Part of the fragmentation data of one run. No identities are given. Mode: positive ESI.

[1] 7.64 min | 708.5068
708.5080 100
663.4557 52
607.3946 24
551.3321 18
495.2668 12
439.2023 3

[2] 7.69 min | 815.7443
184.0731 100
185.0762 37
186.0772 13
797.6769 11
813.0848 5

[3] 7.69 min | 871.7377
813.6857 100
871.7369 19
184.0719 13

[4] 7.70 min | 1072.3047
1072.3080 100
355.0701 17
371.1011 14
1037.2771 11
429.0888 10
445.1195 8
503.1044 5
341.0177 5
281.0511 4
577.1220 2
799.1641 2
519.1286 2
667.1538 2
664.4507 1

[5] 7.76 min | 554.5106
335.2953 100
554.5145 94
537.4877 39
291.2670 21
397.3322 15
273.2578 13
265.2733 9
536.5280 6
264.2618 4

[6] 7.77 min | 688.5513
688.5615 100
671.5309 50
149.0227 13
653.5429 8
393.3750 6
389.2679 5
340.2906 4
366.3063 3
415.3095 3
541.4017 3
367.3150 3
365.2968 3
279.1589 3
265.2504 2

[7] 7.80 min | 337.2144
59.0620 100
337.2123 53
245.2256 9
254.1497 8
279.0876 4

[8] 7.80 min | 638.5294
603.5258 100
340.2924 25
339.2856 21
621.5334 21
341.2956 16
338.2779 9
313.2710 6
365.3013 5

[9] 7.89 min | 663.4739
628.5377 100
646.5496 77
607.3915 56
495.2646 44
551.3290 43
340.2924 36
339.2901 34
364.2926 21
363.2887 19
392.3222 14
311.2577 14
439.2010 14
312.2605 11
391.3214 8

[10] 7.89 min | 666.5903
666.5980 100
648.6239 36
610.4069 10
631.5596 9
649.5569 5
497.2791 4
498.2751 4
609.4012 3
551.4883 3
340.2907 3
554.3423 3
589.5127 2
551.5080 2
365.2911 2

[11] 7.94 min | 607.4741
607.4792 100
589.5219 54
495.2663 47
551.3348 44
339.2878 30
439.1968 25
589.5752 25
325.2793 9
313.2684 7
327.0787 6
265.2449 6
341.3049 6
571.5693 6
605.5297 5

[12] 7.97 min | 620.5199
602.5863 100
236.2374 35
620.5224 34
264.2686 15
584.5773 13
254.2472 6

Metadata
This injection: method: positive mode QTOF lipidomics; run type: pooled QC
Project: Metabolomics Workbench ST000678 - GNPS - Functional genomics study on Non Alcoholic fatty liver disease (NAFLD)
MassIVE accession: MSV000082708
